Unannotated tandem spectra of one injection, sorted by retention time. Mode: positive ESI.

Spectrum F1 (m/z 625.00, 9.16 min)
112.112 / 7.1
149.024 / 66.2
189.055 / 18.9
207.066 / 100.0
208.069 / 11.0
210.087 / 8.4
229.048 / 18.2
265.108 / 9.8
297.040 / 31.9
310.311 / 9.4
342.316 / 14.9
343.225 / 12.5
355.081 / 37.9
401.195 / 8.8
413.123 / 81.5
414.127 / 18.4
431.205 / 14.6
435.105 / 7.9
439.232 / 42.6
440.236 / 9.7
508.252 / 60.8
509.258 / 15.0
523.252 / 16.6
525.267 / 13.2
591.148 / 8.8
605.387 / 21.1
619.181 / 45.3
620.185 / 15.2

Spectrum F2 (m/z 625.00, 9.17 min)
112.113 / 10.3
149.024 / 67.0
189.056 / 21.1
201.047 / 8.0
207.066 / 100.0
208.069 / 11.2
210.087 / 12.4
229.048 / 16.8
265.108 / 11.2
297.040 / 33.1
327.159 / 12.4
342.316 / 18.7
343.225 / 19.8
355.081 / 40.0
401.195 / 8.9
413.123 / 82.0
414.127 / 17.4
431.206 / 8.7
439.232 / 48.4
440.235 / 10.0
508.253 / 30.8
523.252 / 14.1
525.268 / 19.1
552.279 / 16.1
605.387 / 19.6
619.181 / 43.2
620.185 / 13.7
623.305 / 11.8

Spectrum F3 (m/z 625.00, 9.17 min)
112.113 / 15.0
149.024 / 64.9
189.055 / 18.0
201.048 / 12.5
207.066 / 100.0
210.087 / 21.2
229.048 / 17.2
265.108 / 16.7
283.263 / 13.3
297.040 / 31.7
327.157 / 24.6
342.317 / 23.7
343.224 / 30.5
355.082 / 35.8
357.147 / 13.1
413.124 / 81.6
414.127 / 16.7
415.210 / 13.4
439.232 / 57.6
440.236 / 12.9
508.253 / 16.6
525.268 / 30.3
552.279 / 61.0
553.283 / 19.7
605.388 / 21.9
619.181 / 42.0
620.186 / 12.9
623.305 / 28.6

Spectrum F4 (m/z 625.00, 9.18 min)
112.113 / 13.2
149.024 / 33.2
189.056 / 9.8
201.047 / 11.4
207.066 / 49.0
210.087 / 18.6
265.107 / 12.2
276.103 / 17.0
279.094 / 12.0
283.264 / 14.7
297.040 / 13.4
318.317 / 11.3
327.157 / 21.4
342.318 / 14.7
343.225 / 23.2
355.082 / 17.2
357.148 / 13.7
413.123 / 39.8
414.261 / 11.2
415.210 / 11.5
439.233 / 41.4
450.247 / 14.0
525.268 / 25.9
552.279 / 100.0
553.283 / 31.2
605.388 / 14.4
619.182 / 19.9
623.305 / 28.8

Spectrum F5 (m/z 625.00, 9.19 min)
112.112 / 8.1
149.024 / 14.3
201.048 / 6.8
207.065 / 20.4
210.087 / 11.2
265.108 / 8.0
276.103 / 19.7
278.178 / 8.2
279.094 / 6.5
283.263 / 10.8
318.316 / 7.5
327.157 / 11.3
342.317 / 8.0
343.224 / 13.2
351.132 / 8.6
357.148 / 12.6
413.123 / 15.6
414.263 / 11.7
439.233 / 22.8
450.247 / 13.2
523.252 / 7.6
525.269 / 18.9
552.279 / 100.0
553.283 / 28.4
568.255 / 7.6
605.386 / 6.6
619.182 / 6.8
623.305 / 17.4

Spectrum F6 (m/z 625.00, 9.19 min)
112.113 / 7.2
149.024 / 9.1
201.047 / 6.2
207.066 / 13.7
210.087 / 9.8
265.108 / 6.9
276.102 / 21.6
278.177 / 7.5
279.094 / 6.0
283.264 / 7.1
327.156 / 6.2
342.318 / 6.5
343.224 / 10.8
351.131 / 11.5
357.148 / 18.8
365.138 / 5.2
413.124 / 8.9
414.262 / 11.1
439.232 / 20.9
450.247 / 11.8
523.252 / 9.3
525.268 / 14.8
529.242 / 5.9
552.278 / 100.0
553.282 / 28.7
554.284 / 5.9
568.251 / 7.9
623.304 / 10.2

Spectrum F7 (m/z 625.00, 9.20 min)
112.112 / 8.0
133.089 / 7.0
149.024 / 9.6
201.048 / 10.6
207.066 / 15.4
210.087 / 8.8
265.108 / 8.8
276.103 / 25.2
278.176 / 8.4
279.094 / 8.9
313.274 / 7.5
342.317 / 6.5
343.224 / 10.4
351.130 / 21.4
357.147 / 36.5
365.138 / 10.9
392.157 / 8.4
413.124 / 10.0
414.261 / 7.8
439.231 / 25.1
450.247 / 8.5
523.252 / 12.0
525.268 / 14.0
529.242 / 6.7
549.340 / 6.6
552.278 / 100.0
553.281 / 27.3
568.253 / 7.6

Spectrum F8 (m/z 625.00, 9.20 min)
112.113 / 14.9
149.024 / 15.4
201.047 / 22.0
207.065 / 26.5
236.201 / 16.5
265.107 / 15.8
276.103 / 30.6
278.178 / 12.2
279.094 / 18.5
313.274 / 14.3
342.316 / 11.2
343.224 / 15.2
351.131 / 52.3
357.147 / 83.9
358.151 / 13.7
365.137 / 20.7
376.180 / 13.0
392.158 / 23.2
410.129 / 10.9
413.124 / 15.0
439.231 / 48.6
523.252 / 21.2
525.269 / 20.2
552.279 / 100.0
553.281 / 27.7
596.305 / 22.1
600.375 / 11.4
611.307 / 12.5

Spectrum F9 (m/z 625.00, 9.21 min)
112.112 / 11.9
149.024 / 17.5
201.047 / 24.3
207.066 / 26.7
236.201 / 18.4
265.109 / 16.7
276.103 / 14.7
278.177 / 11.8
279.094 / 21.7
309.281 / 10.4
313.274 / 13.2
343.224 / 15.0
351.131 / 57.4
357.147 / 100.0
358.150 / 17.2
365.137 / 22.3
376.180 / 16.0
392.157 / 24.5
410.129 / 13.5
413.124 / 14.2
439.231 / 46.8
440.236 / 11.1
523.252 / 19.7
525.269 / 16.9
552.279 / 39.7
596.305 / 48.6
597.309 / 17.3
611.304 / 12.4

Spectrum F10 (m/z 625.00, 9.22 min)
112.113 / 11.6
133.087 / 11.5
149.024 / 14.4
201.047 / 20.1
207.066 / 23.1
236.202 / 14.4
265.107 / 14.6
278.177 / 11.2
279.094 / 18.2
343.224 / 16.1
351.131 / 56.5
352.134 / 9.7
357.148 / 100.0
358.151 / 16.7
365.137 / 16.6
376.181 / 15.3
392.157 / 26.5
410.131 / 13.0
413.124 / 11.2
439.231 / 38.9
520.287 / 11.3
523.253 / 21.4
525.269 / 16.8
552.280 / 13.9
596.305 / 83.3
597.308 / 24.9
611.304 / 11.7
612.283 / 9.4

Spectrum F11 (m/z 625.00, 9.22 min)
112.112 / 9.3
133.087 / 10.8
149.024 / 11.7
201.047 / 17.9
207.066 / 19.9
265.108 / 12.6
278.177 / 13.0
279.093 / 17.2
343.224 / 16.3
351.130 / 53.2
352.134 / 9.2
357.147 / 97.6
358.151 / 16.1
365.137 / 10.3
376.179 / 14.2
392.157 / 23.7
410.130 / 12.5
413.124 / 10.9
413.195 / 9.6
426.244 / 13.0
439.232 / 26.9
520.285 / 19.4
523.252 / 25.3
525.268 / 17.6
596.304 / 100.0
597.308 / 30.8
611.303 / 11.0
612.284 / 13.9

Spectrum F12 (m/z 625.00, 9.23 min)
112.112 / 10.4
133.089 / 10.7
149.023 / 12.8
201.047 / 16.3
207.066 / 20.3
265.108 / 12.7
278.177 / 13.4
279.094 / 16.2
343.225 / 23.3
351.131 / 56.2
357.148 / 97.9
358.151 / 17.1
376.180 / 14.0
392.158 / 24.3
410.130 / 12.9
413.124 / 11.6
413.195 / 15.2
426.244 / 18.0
439.232 / 18.6
494.273 / 12.3
520.285 / 26.5
521.290 / 10.4
523.252 / 36.8
525.269 / 18.0
596.305 / 100.0
597.308 / 30.7
611.305 / 12.9
612.284 / 14.0

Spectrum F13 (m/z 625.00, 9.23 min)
112.113 / 12.3
149.024 / 14.1
201.047 / 18.7
207.066 / 19.8
265.108 / 12.3
279.094 / 17.8
319.228 / 15.6
343.224 / 38.5
351.130 / 60.0
357.148 / 100.0
358.151 / 18.1
376.180 / 15.2
392.158 / 26.1
410.131 / 14.3
413.125 / 14.4
413.195 / 22.6
426.243 / 20.2
439.231 / 16.3
494.273 / 18.3
520.285 / 30.3
521.290 / 11.5
523.253 / 51.8
524.256 / 11.4
525.268 / 17.1
593.367 / 11.7
596.305 / 74.4
597.308 / 22.8
611.306 / 14.6

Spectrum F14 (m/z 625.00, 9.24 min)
112.112 / 14.3
149.024 / 16.7
201.047 / 21.9
207.066 / 24.9
265.108 / 13.4
279.094 / 21.7
319.227 / 18.2
343.225 / 62.5
351.131 / 60.3
355.153 / 21.8
357.148 / 100.0
358.150 / 17.1
376.179 / 15.6
392.158 / 27.0
410.131 / 13.0
413.123 / 16.5
413.194 / 23.8
415.210 / 21.7
426.243 / 16.6
439.232 / 17.8
494.274 / 18.2
520.284 / 23.2
523.252 / 60.2
524.256 / 14.3
525.269 / 16.9
596.305 / 40.0
597.309 / 12.8
611.303 / 14.9

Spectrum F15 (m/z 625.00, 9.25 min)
95.086 / 15.2
109.102 / 17.3
112.112 / 17.2
149.024 / 18.9
184.074 / 16.6
201.047 / 28.1
207.066 / 31.2
265.108 / 17.0
279.094 / 22.7
297.279 / 19.3
319.227 / 17.8
343.225 / 84.3
344.229 / 16.8
351.131 / 65.2
355.153 / 43.5
357.148 / 100.0
358.151 / 15.5
392.158 / 25.9
413.124 / 19.6
413.194 / 24.0
415.210 / 48.6
439.231 / 26.8
493.147 / 16.0
520.284 / 15.7
523.252 / 63.9
524.256 / 17.1
525.268 / 16.8
596.306 / 18.1

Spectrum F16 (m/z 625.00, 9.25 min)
95.086 / 17.1
104.107 / 20.3
109.102 / 16.5
112.112 / 18.8
133.087 / 18.2
149.023 / 24.3
184.074 / 44.1
201.047 / 29.2
207.066 / 39.3
251.144 / 23.7
265.108 / 20.0
279.094 / 27.8
297.279 / 47.2
343.224 / 89.0
344.228 / 17.1
351.130 / 67.7
355.153 / 70.6
357.148 / 100.0
392.158 / 25.8
413.123 / 23.4
413.194 / 22.8
415.209 / 83.3
416.213 / 19.9
439.231 / 33.5
493.148 / 18.2
496.340 / 33.4
523.252 / 60.5
524.256 / 16.2

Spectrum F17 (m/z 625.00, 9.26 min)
104.108 / 42.7
112.113 / 16.9
133.088 / 17.1
149.024 / 23.5
158.154 / 56.2
184.074 / 85.5
201.047 / 30.4
207.066 / 45.2
240.233 / 16.8
251.144 / 24.4
265.107 / 18.0
279.094 / 25.8
297.279 / 43.6
343.224 / 40.3
349.135 / 18.4
351.130 / 60.6
355.153 / 77.2
357.148 / 79.1
392.157 / 17.9
413.124 / 22.3
415.210 / 100.0
416.213 / 23.7
439.231 / 25.6
478.330 / 16.9
496.340 / 66.3
497.342 / 17.9
523.252 / 50.3
525.268 / 16.2

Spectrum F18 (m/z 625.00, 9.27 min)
104.107 / 38.6
112.112 / 14.8
133.087 / 12.7
149.024 / 20.0
158.154 / 100.0
184.074 / 79.7
201.047 / 22.6
207.066 / 43.4
240.233 / 27.9
251.143 / 21.3
265.108 / 16.3
279.093 / 19.6
297.278 / 20.9
343.225 / 20.5
349.136 / 16.0
351.130 / 52.2
355.152 / 67.2
357.148 / 65.7
392.158 / 17.7
397.220 / 13.7
413.124 / 19.0
415.209 / 94.6
416.212 / 21.1
439.232 / 14.7
478.328 / 14.6
496.340 / 64.5
497.342 / 16.2
523.252 / 46.8

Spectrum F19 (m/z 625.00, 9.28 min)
104.107 / 22.6
112.112 / 11.1
149.024 / 14.7
158.154 / 100.0
184.074 / 46.9
201.047 / 17.0
207.066 / 30.1
240.233 / 26.0
251.144 / 12.1
265.108 / 12.2
279.094 / 17.7
349.137 / 9.6
351.131 / 40.2
355.153 / 43.0
357.148 / 50.0
358.152 / 8.7
392.158 / 11.8
413.124 / 13.9
415.210 / 55.9
416.213 / 12.0
478.330 / 8.8
496.340 / 39.4
497.341 / 11.2
523.252 / 38.5
524.257 / 9.6
538.299 / 9.0
611.304 / 8.8
619.181 / 8.8

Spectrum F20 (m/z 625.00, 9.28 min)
88.076 / 8.8
104.107 / 15.2
112.112 / 11.0
133.087 / 9.9
149.024 / 15.5
158.154 / 100.0
159.157 / 9.8
184.074 / 32.4
201.047 / 17.2
207.066 / 31.4
240.233 / 30.0
265.108 / 11.9
279.094 / 15.8
283.264 / 10.5
313.236 / 11.2
349.136 / 8.8
351.131 / 44.1
355.153 / 37.9
357.148 / 57.8
358.151 / 8.8
392.157 / 13.0
413.124 / 15.2
415.210 / 45.3
416.214 / 9.9
496.339 / 28.4
523.252 / 46.2
524.256 / 10.9
611.304 / 9.4

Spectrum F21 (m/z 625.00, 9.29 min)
104.107 / 11.2
112.112 / 15.2
133.087 / 11.1
149.024 / 18.8
158.154 / 100.0
184.074 / 26.0
201.047 / 20.7
207.066 / 37.7
240.232 / 26.0
265.108 / 16.1
279.094 / 20.1
283.263 / 27.3
313.235 / 23.3
351.130 / 63.2
352.134 / 12.2
355.153 / 39.4
357.148 / 82.7
358.151 / 13.7
358.355 / 11.9
392.157 / 16.7
413.124 / 19.3
415.210 / 42.5
445.313 / 11.7
496.338 / 22.7
523.251 / 64.9
524.256 / 16.8
611.304 / 10.8
619.180 / 11.1

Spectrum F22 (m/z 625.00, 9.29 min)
112.113 / 16.8
133.086 / 12.4
149.024 / 18.3
158.154 / 63.5
184.074 / 15.8
201.047 / 27.1
207.066 / 36.8
240.233 / 18.7
265.107 / 17.3
279.093 / 24.5
283.264 / 38.2
313.236 / 33.4
351.131 / 70.5
352.134 / 14.6
355.152 / 32.0
357.148 / 100.0
358.152 / 16.0
358.363 / 49.4
376.180 / 11.6
392.157 / 19.5
413.124 / 19.7
415.210 / 39.1
445.313 / 13.8
496.336 / 16.4
523.252 / 71.0
524.256 / 17.6
525.266 / 11.9
611.303 / 12.1

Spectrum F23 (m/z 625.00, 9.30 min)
112.113 / 11.2
149.024 / 12.0
158.154 / 20.1
201.047 / 17.9
207.066 / 23.3
265.108 / 12.2
279.094 / 16.5
283.264 / 24.6
313.235 / 23.8
351.131 / 57.1
352.134 / 11.8
355.154 / 16.4
356.332 / 8.7
357.148 / 81.5
358.151 / 13.5
358.366 / 100.0
359.371 / 22.2
376.181 / 8.6
392.157 / 15.4
413.124 / 13.4
415.210 / 28.2
416.270 / 9.4
445.314 / 13.8
496.333 / 9.6
523.252 / 53.6
524.257 / 14.5
525.268 / 9.0
611.305 / 11.1

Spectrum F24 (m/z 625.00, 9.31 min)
112.112 / 7.1
149.024 / 6.2
201.047 / 11.3
207.066 / 11.6
235.169 / 12.5
262.145 / 10.9
265.108 / 6.8
279.094 / 9.8
283.264 / 7.8
313.235 / 12.2
324.326 / 7.2
340.357 / 5.6
351.131 / 36.6
352.134 / 6.4
355.153 / 6.0
357.147 / 50.8
358.151 / 8.8
358.367 / 100.0
359.370 / 22.7
392.157 / 8.6
413.124 / 7.9
415.209 / 15.4
423.259 / 6.3
445.313 / 9.7
523.251 / 32.5
524.256 / 8.4
525.268 / 5.9
611.305 / 7.0

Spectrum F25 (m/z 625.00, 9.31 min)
112.112 / 6.7
179.107 / 10.6
201.047 / 10.0
207.066 / 9.2
235.170 / 34.2
236.172 / 6.1
246.112 / 6.8
247.119 / 6.3
262.145 / 25.9
265.107 / 5.9
277.180 / 8.9
279.094 / 8.9
313.235 / 10.1
324.326 / 9.7
340.358 / 6.0
351.130 / 35.8
357.147 / 50.1
358.151 / 8.8
358.368 / 100.0
359.371 / 22.6
392.158 / 7.7
413.124 / 5.9
415.210 / 14.7
423.255 / 6.6
445.313 / 10.3
523.252 / 29.1
524.257 / 7.6
611.306 / 9.1

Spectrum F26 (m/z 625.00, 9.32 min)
112.113 / 8.6
161.097 / 9.3
179.106 / 30.1
201.046 / 12.8
207.066 / 10.5
235.170 / 97.2
236.173 / 16.5
246.113 / 17.9
247.119 / 16.0
262.145 / 74.3
263.148 / 13.1
265.107 / 8.2
277.181 / 27.3
279.094 / 12.2
313.236 / 18.5
324.326 / 15.0
351.131 / 48.5
357.147 / 71.6
358.152 / 12.1
358.368 / 100.0
359.371 / 22.1
392.157 / 10.8
415.209 / 17.9
423.256 / 10.6
445.314 / 13.4
523.252 / 34.8
524.256 / 8.5
611.304 / 12.8

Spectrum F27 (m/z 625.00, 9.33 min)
105.070 / 6.2
112.112 / 5.8
161.097 / 8.6
179.107 / 30.3
201.047 / 7.4
207.066 / 6.8
235.170 / 100.0
236.173 / 17.4
246.113 / 17.9
247.120 / 15.3
262.144 / 75.2
263.148 / 13.2
277.181 / 25.6
278.185 / 6.1
279.094 / 6.9
313.236 / 17.2
324.327 / 7.1
328.319 / 7.0
351.131 / 32.0
357.148 / 46.8
358.151 / 8.7
358.367 / 33.8
359.371 / 7.2
392.158 / 6.3
415.210 / 7.4
445.314 / 10.3
523.252 / 16.1
611.305 / 9.3

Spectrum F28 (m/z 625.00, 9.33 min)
105.070 / 5.7
115.055 / 5.1
146.071 / 4.9
161.096 / 9.0
179.107 / 31.7
201.047 / 5.7
203.131 / 4.9
207.067 / 5.8
235.170 / 100.0
236.173 / 17.1
246.113 / 16.8
247.120 / 15.4
262.144 / 72.2
263.148 / 12.4
277.181 / 26.1
278.184 / 5.3
279.095 / 6.1
313.235 / 17.5
324.327 / 4.9
328.319 / 7.5
351.130 / 25.3
357.148 / 36.9
358.151 / 6.3
358.367 / 13.4
392.157 / 5.2
445.313 / 8.9
523.253 / 8.8
611.305 / 8.4

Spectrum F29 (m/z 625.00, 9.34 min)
105.070 / 5.6
161.096 / 8.1
179.107 / 30.2
201.047 / 7.0
203.131 / 5.2
207.065 / 5.7
219.139 / 4.9
235.170 / 100.0
236.173 / 16.0
246.113 / 16.0
247.120 / 15.4
262.144 / 73.1
263.148 / 12.8
277.180 / 25.3
278.185 / 5.4
279.094 / 6.5
313.235 / 18.1
314.342 / 5.0
324.326 / 5.8
328.319 / 9.3
351.130 / 25.2
357.147 / 37.6
358.152 / 6.2
358.365 / 5.8
365.137 / 6.4
445.313 / 10.7
523.253 / 7.9
611.304 / 10.9

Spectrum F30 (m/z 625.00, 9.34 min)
112.113 / 6.0
161.096 / 7.6
179.107 / 29.7
201.047 / 6.9
207.066 / 8.5
235.170 / 100.0
236.173 / 16.3
246.113 / 17.1
247.120 / 16.0
262.144 / 72.9
263.148 / 11.9
277.180 / 25.2
279.095 / 7.2
313.235 / 20.0
314.342 / 6.7
324.326 / 11.4
326.378 / 23.9
328.318 / 10.5
351.130 / 30.3
357.147 / 47.0
357.260 / 9.2
358.151 / 7.6
365.136 / 14.7
445.313 / 14.8
493.147 / 8.5
523.252 / 13.3
526.425 / 7.1
611.305 / 18.5

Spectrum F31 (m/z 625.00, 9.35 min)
112.112 / 11.0
179.107 / 25.5
201.047 / 13.2
207.066 / 14.1
235.170 / 90.9
236.173 / 14.5
246.114 / 15.3
247.120 / 13.9
262.144 / 66.9
263.148 / 11.9
277.180 / 24.4
279.094 / 11.8
313.235 / 23.1
324.327 / 26.1
326.378 / 100.0
327.382 / 22.6
328.318 / 13.7
351.130 / 44.1
357.147 / 70.9
357.261 / 31.3
358.151 / 12.2
365.136 / 33.6
445.313 / 22.8
493.147 / 14.3
523.252 / 29.7
526.425 / 13.3
611.304 / 35.8
612.308 / 10.5

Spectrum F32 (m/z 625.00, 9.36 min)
112.112 / 7.1
149.024 / 6.9
179.107 / 8.6
186.222 / 9.6
201.047 / 9.6
207.066 / 9.3
235.170 / 27.8
262.145 / 23.1
277.181 / 8.7
279.094 / 9.8
313.234 / 9.1
324.326 / 33.2
326.379 / 100.0
327.382 / 22.4
351.131 / 27.4
357.147 / 46.9
357.261 / 36.2
358.151 / 7.9
358.265 / 7.2
365.136 / 28.8
369.384 / 6.7
415.210 / 7.1
445.314 / 15.9
493.147 / 11.3
523.252 / 22.9
526.426 / 7.8
611.304 / 25.9
612.308 / 7.1

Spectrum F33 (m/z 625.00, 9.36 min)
112.113 / 9.3
149.023 / 8.0
186.221 / 9.0
201.047 / 10.6
207.065 / 11.6
235.169 / 12.2
262.145 / 9.4
270.316 / 22.7
279.095 / 10.4
313.236 / 7.2
324.326 / 75.0
325.329 / 15.6
326.378 / 100.0
327.382 / 22.1
351.130 / 29.5
357.147 / 51.5
357.261 / 53.2
358.151 / 8.7
358.265 / 9.7
365.136 / 45.9
366.140 / 9.5
369.384 / 23.3
415.210 / 16.7
445.314 / 15.7
493.147 / 15.4
523.252 / 25.4
611.304 / 31.6
612.309 / 9.4

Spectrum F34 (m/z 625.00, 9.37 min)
112.113 / 7.8
149.024 / 8.2
201.046 / 9.3
207.066 / 10.8
270.316 / 42.8
271.320 / 8.1
279.094 / 9.1
324.326 / 100.0
325.330 / 22.6
326.378 / 54.2
327.381 / 11.1
351.131 / 23.1
357.147 / 44.3
357.261 / 48.7
358.151 / 7.0
358.265 / 9.2
365.136 / 71.6
366.140 / 15.3
369.384 / 38.1
370.387 / 9.1
415.209 / 26.4
416.214 / 6.5
445.313 / 11.2
493.147 / 17.9
523.252 / 18.5
609.292 / 7.1
611.304 / 31.0
612.307 / 8.8

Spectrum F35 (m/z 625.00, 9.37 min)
105.034 / 6.4
112.113 / 7.3
149.024 / 7.3
201.047 / 7.9
207.066 / 10.5
270.316 / 41.5
271.320 / 7.7
279.094 / 7.7
324.327 / 100.0
325.329 / 21.6
326.379 / 19.4
351.130 / 17.9
357.147 / 32.2
357.261 / 34.8
358.264 / 7.3
365.136 / 95.7
366.140 / 20.7
369.384 / 38.6
370.387 / 8.8
375.214 / 6.3
397.219 / 6.5
415.209 / 35.4
416.212 / 7.9
445.312 / 7.9
493.147 / 16.7
523.251 / 10.3
611.304 / 29.5
612.307 / 8.9

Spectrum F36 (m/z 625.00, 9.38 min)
105.034 / 6.9
112.113 / 6.0
149.024 / 5.9
201.047 / 6.5
207.066 / 8.2
251.143 / 5.9
270.316 / 25.1
271.320 / 5.1
279.094 / 6.1
296.248 / 7.9
324.326 / 65.9
325.330 / 14.5
326.379 / 6.2
351.131 / 12.1
357.147 / 21.5
357.261 / 21.3
365.136 / 100.0
366.140 / 20.2
369.384 / 26.9
370.388 / 6.3
375.215 / 10.1
397.220 / 5.7
415.210 / 36.5
416.213 / 8.3
493.147 / 10.9
523.250 / 5.6
611.304 / 26.0
612.307 / 8.4

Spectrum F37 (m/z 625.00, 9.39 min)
77.039 / 5.2
105.034 / 6.7
112.112 / 4.9
119.085 / 5.7
149.023 / 5.0
201.047 / 5.7
207.066 / 6.9
251.144 / 5.5
270.316 / 14.5
279.095 / 5.5
296.259 / 5.2
324.326 / 42.9
325.330 / 9.5
351.130 / 8.6
357.147 / 15.2
357.261 / 21.2
365.136 / 100.0
366.140 / 21.0
369.384 / 16.9
375.215 / 14.1
397.218 / 4.7
415.209 / 33.0
416.213 / 7.5
451.230 / 6.6
493.147 / 6.3
523.251 / 4.7
611.304 / 25.8
612.307 / 8.3

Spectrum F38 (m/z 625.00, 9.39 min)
77.039 / 6.0
105.034 / 7.2
112.112 / 5.0
119.086 / 6.1
149.024 / 4.7
201.047 / 5.5
207.066 / 7.1
251.143 / 4.8
270.315 / 7.5
279.093 / 5.2
296.254 / 11.4
324.326 / 28.9
325.330 / 6.6
351.131 / 7.1
357.147 / 12.0
357.261 / 28.1
358.265 / 4.8
365.136 / 100.0
366.140 / 21.0
369.384 / 10.4
375.215 / 15.0
401.287 / 5.2
415.209 / 27.9
416.212 / 6.8
451.231 / 12.1
523.251 / 4.8
611.304 / 25.9
612.307 / 8.0

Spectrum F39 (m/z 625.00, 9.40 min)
77.039 / 4.9
105.034 / 6.9
112.112 / 5.6
119.086 / 5.4
149.023 / 4.5
201.047 / 5.4
207.066 / 7.3
270.317 / 4.3
279.094 / 4.9
296.256 / 14.6
324.326 / 19.0
351.130 / 5.2
356.332 / 5.3
357.147 / 9.8
357.262 / 39.6
358.265 / 7.3
365.136 / 100.0
366.140 / 20.2
369.385 / 6.9
375.215 / 14.3
401.287 / 13.8
415.210 / 24.3
416.212 / 6.1
451.231 / 21.3
452.234 / 4.4
523.250 / 5.0
611.304 / 26.0
612.308 / 7.8

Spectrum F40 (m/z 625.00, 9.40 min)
77.039 / 6.0
105.034 / 7.2
112.112 / 7.0
149.024 / 5.6
201.047 / 6.4
207.065 / 7.8
279.094 / 7.1
296.257 / 17.4
324.326 / 15.1
351.131 / 5.1
356.332 / 5.4
357.147 / 8.9
357.261 / 44.3
358.265 / 8.1
365.136 / 100.0
366.140 / 20.6
369.384 / 5.4
375.215 / 9.6
377.207 / 5.8
401.287 / 35.1
402.292 / 7.0
415.210 / 22.4
416.212 / 5.6
451.231 / 35.0
452.234 / 7.8
523.252 / 5.5
611.304 / 28.2
612.307 / 9.3

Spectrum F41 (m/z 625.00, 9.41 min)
105.034 / 7.3
112.113 / 8.6
149.024 / 6.8
201.047 / 8.7
207.066 / 9.4
279.094 / 8.9
296.256 / 21.4
324.327 / 12.6
343.224 / 6.2
357.147 / 10.4
357.261 / 43.9
358.265 / 8.4
365.136 / 100.0
366.140 / 19.1
375.215 / 6.4
394.329 / 6.1
401.287 / 71.3
402.290 / 15.6
415.210 / 26.1
416.213 / 6.5
417.384 / 6.5
451.230 / 56.4
452.234 / 12.7
457.219 / 6.6
457.277 / 7.0
523.252 / 7.2
611.305 / 37.0
612.308 / 10.7

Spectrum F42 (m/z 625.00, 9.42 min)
112.113 / 9.9
133.087 / 6.6
149.024 / 6.8
201.047 / 10.8
207.066 / 10.5
279.094 / 11.2
296.255 / 19.6
324.327 / 10.7
343.224 / 6.3
351.131 / 6.9
357.148 / 12.5
357.261 / 27.2
365.136 / 70.6
366.140 / 14.1
373.358 / 7.1
394.329 / 7.5
401.287 / 100.0
402.291 / 20.8
413.122 / 6.4
415.210 / 26.1
451.231 / 67.0
452.234 / 15.7
457.220 / 8.5
457.278 / 12.5
523.254 / 7.4
545.364 / 6.8
611.304 / 40.8
612.308 / 13.2

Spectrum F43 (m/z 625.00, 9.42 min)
112.112 / 9.9
133.088 / 5.9
149.024 / 6.8
201.047 / 9.9
207.066 / 11.1
265.107 / 5.6
279.094 / 9.7
296.255 / 12.5
324.326 / 6.7
343.223 / 5.8
351.131 / 10.8
356.332 / 5.6
357.147 / 17.8
357.260 / 14.1
365.136 / 46.3
366.140 / 8.4
401.287 / 100.0
402.290 / 20.2
413.123 / 7.2
415.209 / 18.1
451.230 / 60.0
452.234 / 12.5
457.219 / 6.0
457.278 / 14.9
523.252 / 6.0
545.363 / 6.8
611.304 / 41.4
612.308 / 12.9

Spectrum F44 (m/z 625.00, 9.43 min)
112.112 / 11.1
133.087 / 7.2
149.024 / 8.5
201.047 / 12.4
207.065 / 13.3
265.107 / 6.8
279.094 / 14.2
324.326 / 6.1
351.130 / 24.0
357.147 / 38.4
357.260 / 9.7
358.150 / 6.4
365.136 / 59.1
366.139 / 12.2
401.287 / 100.0
402.291 / 20.2
413.123 / 8.7
415.209 / 11.8
419.243 / 6.0
451.230 / 56.1
452.235 / 12.4
453.243 / 5.8
457.276 / 15.8
523.252 / 5.9
545.365 / 10.2
567.313 / 7.4
611.304 / 43.3
612.307 / 13.5

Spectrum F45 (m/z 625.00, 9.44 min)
105.034 / 8.5
112.112 / 11.5
133.087 / 8.7
149.024 / 8.6
201.047 / 14.2
207.066 / 16.5
264.233 / 7.3
265.107 / 8.2
276.233 / 7.3
279.094 / 14.3
351.131 / 45.8
352.134 / 7.2
357.147 / 66.2
358.151 / 11.4
365.136 / 98.5
366.141 / 20.6
401.288 / 100.0
402.291 / 21.1
413.124 / 11.1
419.241 / 21.8
445.314 / 11.0
451.231 / 43.8
452.235 / 7.9
453.248 / 7.4
457.277 / 12.9
545.365 / 11.6
611.305 / 38.7
612.310 / 13.3

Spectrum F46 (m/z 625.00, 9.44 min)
77.039 / 7.3
105.034 / 8.8
112.112 / 8.2
133.089 / 6.9
149.023 / 6.0
175.135 / 6.0
201.047 / 12.5
207.066 / 11.6
264.232 / 5.7
265.108 / 6.5
279.094 / 10.9
335.154 / 6.2
351.130 / 42.3
352.133 / 7.0
357.147 / 60.9
358.150 / 9.6
365.136 / 100.0
366.140 / 20.2
401.288 / 81.5
402.291 / 16.6
413.124 / 7.9
419.241 / 39.1
420.244 / 8.7
445.313 / 19.5
451.232 / 20.9
545.365 / 8.3
611.305 / 22.2
612.309 / 7.4

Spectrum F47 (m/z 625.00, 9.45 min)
77.039 / 7.0
105.034 / 9.1
112.112 / 6.5
133.087 / 5.0
149.024 / 4.8
201.047 / 10.5
207.066 / 9.7
243.100 / 5.0
265.107 / 4.7
279.094 / 10.9
322.241 / 5.4
335.152 / 5.3
351.130 / 35.2
352.134 / 5.7
357.147 / 52.1
358.150 / 9.1
365.136 / 100.0
366.140 / 19.7
401.287 / 70.0
402.291 / 15.5
413.123 / 5.6
419.241 / 56.8
420.244 / 13.0
445.313 / 32.5
446.315 / 7.8
451.231 / 12.3
545.365 / 6.7
611.304 / 13.9

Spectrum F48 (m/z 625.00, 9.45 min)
77.039 / 6.2
105.034 / 8.5
112.112 / 6.4
117.091 / 4.5
133.088 / 5.8
201.047 / 9.4
207.066 / 8.4
236.165 / 4.5
279.094 / 8.3
322.240 / 4.6
335.154 / 5.0
351.130 / 31.3
352.134 / 5.3
357.147 / 44.9
358.151 / 8.2
365.136 / 100.0
366.140 / 19.9
388.213 / 5.6
401.288 / 59.8
402.291 / 12.0
419.241 / 73.1
420.244 / 16.3
423.255 / 5.4
445.314 / 48.3
446.316 / 11.3
451.231 / 8.9
545.367 / 6.1
611.305 / 11.4

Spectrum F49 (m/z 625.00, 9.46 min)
77.039 / 6.0
105.034 / 7.6
112.112 / 6.2
117.091 / 5.2
133.088 / 6.1
165.057 / 5.9
201.047 / 10.3
207.065 / 9.6
236.164 / 10.7
277.107 / 7.0
279.094 / 9.2
306.134 / 10.8
351.130 / 30.8
357.147 / 44.7
358.151 / 8.5
365.136 / 100.0
366.140 / 19.9
388.212 / 12.0
401.287 / 43.6
402.291 / 10.2
419.240 / 77.1
420.244 / 17.0
423.252 / 5.9
445.313 / 65.1
446.316 / 14.7
451.230 / 7.5
545.365 / 5.6
611.304 / 11.6

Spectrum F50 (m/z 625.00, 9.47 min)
105.034 / 7.1
112.112 / 7.7
165.057 / 10.9
201.046 / 9.7
207.066 / 13.4
221.140 / 10.3
236.165 / 22.1
277.108 / 14.6
279.094 / 8.5
306.134 / 21.2
351.130 / 34.0
357.147 / 49.7
358.150 / 8.3
365.136 / 100.0
366.140 / 19.8
388.212 / 24.0
389.216 / 6.1
401.287 / 31.5
402.291 / 6.6
407.183 / 7.2
419.240 / 73.4
420.243 / 16.2
423.251 / 6.5
445.313 / 80.8
446.317 / 18.4
451.231 / 7.5
545.363 / 6.1
611.304 / 13.1

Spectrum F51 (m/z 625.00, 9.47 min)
112.112 / 9.8
117.092 / 8.6
165.057 / 19.1
175.133 / 8.4
201.047 / 11.8
207.066 / 19.0
220.134 / 8.8
221.141 / 17.4
236.165 / 41.5
277.108 / 25.7
279.094 / 11.0
306.134 / 35.7
351.131 / 42.7
357.147 / 63.7
358.151 / 11.0
365.136 / 92.1
366.140 / 19.3
388.212 / 38.4
389.216 / 9.7
390.192 / 8.5
401.287 / 22.0
407.182 / 9.4
419.240 / 62.0
420.243 / 13.8
445.314 / 100.0
446.316 / 24.5
451.231 / 8.3
611.304 / 17.6

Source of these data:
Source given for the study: cover crops
Study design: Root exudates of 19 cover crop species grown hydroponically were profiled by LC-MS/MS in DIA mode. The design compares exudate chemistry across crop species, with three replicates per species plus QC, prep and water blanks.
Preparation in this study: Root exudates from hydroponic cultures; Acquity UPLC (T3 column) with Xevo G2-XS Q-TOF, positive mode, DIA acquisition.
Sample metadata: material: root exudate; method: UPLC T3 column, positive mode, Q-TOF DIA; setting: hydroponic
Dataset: CoverCrop RootExudates LCMS/MS DIA
Repository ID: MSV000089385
